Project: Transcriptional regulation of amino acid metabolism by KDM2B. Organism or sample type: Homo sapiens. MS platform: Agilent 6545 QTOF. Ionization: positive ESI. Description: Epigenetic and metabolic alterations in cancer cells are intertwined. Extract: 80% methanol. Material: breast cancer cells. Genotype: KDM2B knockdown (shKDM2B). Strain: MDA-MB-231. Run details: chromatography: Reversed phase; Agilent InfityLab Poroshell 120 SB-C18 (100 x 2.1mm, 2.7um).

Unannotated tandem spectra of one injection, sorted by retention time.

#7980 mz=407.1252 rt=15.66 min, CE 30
145.954 / 6
149.023 / 4
163.964 / 4
188.959 / 5
219.175 / 100
220.178 / 9
280.062 / 5
316.100 / 25
317.099 / 4
318.114 / 10
319.100 / 43
320.103 / 5
334.110 / 14
336.123 / 52
337.113 / 11
347.184 / 3
348.125 / 4
351.126 / 6
361.119 / 13

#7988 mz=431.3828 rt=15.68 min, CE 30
57.071 / 52
69.071 / 32
71.086 / 68
74.097 / 50
75.026 / 27
80.881 / 25
81.071 / 42
83.086 / 37
85.102 / 25
86.105 / 29
89.060 / 100
95.086 / 48
97.102 / 49
98.985 / 95
107.086 / 37
119.087 / 37
131.087 / 31
133.087 / 56
149.134 / 32
196.239 / 26
219.175 / 30
398.382 / 33

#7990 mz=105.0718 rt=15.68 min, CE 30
60.082 / 17
73.046 / 52
90.060 / 5
91.057 / 100
105.070 / 13

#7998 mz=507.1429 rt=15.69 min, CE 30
88.076 / 6
489.131 / 100
490.138 / 17

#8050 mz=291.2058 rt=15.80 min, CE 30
219.175 / 100
220.178 / 8

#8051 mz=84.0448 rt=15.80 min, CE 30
53.039 / 1
55.055 / 17
56.050 / 21
84.045 / 100

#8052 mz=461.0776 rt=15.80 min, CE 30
154.990 / 100
155.993 / 4
333.075 / 42
334.080 / 4
443.066 / 61
444.075 / 12
461.075 / 37

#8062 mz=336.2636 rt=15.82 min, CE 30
219.175 / 100
220.179 / 7

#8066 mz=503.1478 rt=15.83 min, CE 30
121.029 / 100
409.106 / 41
410.113 / 7
503.153 / 63

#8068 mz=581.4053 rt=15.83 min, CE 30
219.175 / 100
220.178 / 7

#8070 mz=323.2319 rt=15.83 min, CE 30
219.175 / 100
220.178 / 10

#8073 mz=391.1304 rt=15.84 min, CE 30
100.113 / 7
149.023 / 14
275.110 / 8
319.101 / 100
320.103 / 13
337.108 / 32
338.114 / 5
351.126 / 12

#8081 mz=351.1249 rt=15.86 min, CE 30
57.071 / 3
60.082 / 23
70.057 / 5
219.175 / 41
220.179 / 3
235.006 / 6
251.038 / 4
267.031 / 3
275.110 / 29
276.113 / 3
291.067 / 6
305.085 / 5
319.101 / 100
320.103 / 12
335.097 / 3
337.108 / 30
338.113 / 4
351.127 / 10

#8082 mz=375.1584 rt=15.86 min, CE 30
57.071 / 4
58.066 / 6
74.097 / 4
83.086 / 4
84.960 / 5
95.086 / 4
109.032 / 7
113.987 / 3
121.101 / 3
140.144 / 4
156.992 / 6
163.075 / 6
179.070 / 4
219.174 / 17
220.179 / 6
303.129 / 23
309.149 / 5
311.164 / 8
321.138 / 100
322.139 / 8
327.165 / 3
329.179 / 17
335.156 / 14
339.147 / 20
347.190 / 4
375.158 / 14

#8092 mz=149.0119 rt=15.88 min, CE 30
84.961 / 100
105.034 / 16
121.029 / 77
124.153 / 15

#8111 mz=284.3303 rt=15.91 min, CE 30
57.071 / 1
69.071 / 1
81.071 / 1
83.086 / 1
85.102 / 1
95.086 / 1
97.102 / 1
109.101 / 1
111.118 / 1
123.117 / 1
135.118 / 1
173.036 / 1
229.098 / 1
235.130 / 1
284.329 / 100

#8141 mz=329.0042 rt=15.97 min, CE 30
57.071 / 3
69.071 / 4
81.071 / 3
95.086 / 4
98.984 / 100
121.102 / 3
174.993 / 8
176.990 / 4
299.060 / 5
310.312 / 3

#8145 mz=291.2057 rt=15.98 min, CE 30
219.175 / 100
220.179 / 8

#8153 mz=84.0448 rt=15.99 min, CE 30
55.055 / 16
56.050 / 23
84.045 / 100

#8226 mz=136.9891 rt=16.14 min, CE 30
104.963 / 96
118.981 / 75
121.087 / 100

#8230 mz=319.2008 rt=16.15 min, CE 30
219.175 / 100
220.178 / 8

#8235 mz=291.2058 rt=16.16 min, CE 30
57.071 / 4
219.175 / 100
220.179 / 8

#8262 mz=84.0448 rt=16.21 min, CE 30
53.039 / 1
55.055 / 18
56.050 / 24
71.952 / 1
84.045 / 100

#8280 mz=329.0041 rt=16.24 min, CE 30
57.071 / 4
69.071 / 4
75.027 / 3
81.071 / 4
83.086 / 3
95.086 / 4
98.984 / 100
174.992 / 8
176.989 / 5

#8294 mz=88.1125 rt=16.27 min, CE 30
55.055 / 2
56.050 / 1
60.082 / 2
61.012 / 1
69.071 / 1
70.066 / 26
72.999 / 3
88.113 / 100

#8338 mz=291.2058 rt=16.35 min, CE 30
57.071 / 5
70.024 / 4
71.087 / 4
109.101 / 3
219.175 / 100
220.178 / 7

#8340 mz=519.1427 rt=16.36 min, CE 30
71.086 / 3
100.113 / 6
213.055 / 82
214.059 / 4
266.961 / 5
299.061 / 4
333.076 / 100
334.081 / 8
501.137 / 41
502.138 / 8
519.144 / 77

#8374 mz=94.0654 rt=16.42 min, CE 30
53.039 / 4
56.031 / 2
61.029 / 5
66.048 / 3
67.055 / 6
70.055 / 9
94.066 / 100

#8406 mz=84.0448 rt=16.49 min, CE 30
55.055 / 18
56.050 / 21
56.966 / 1
71.953 / 1
84.045 / 100

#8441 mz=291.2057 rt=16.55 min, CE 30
57.071 / 4
219.175 / 100
220.178 / 6
249.185 / 4
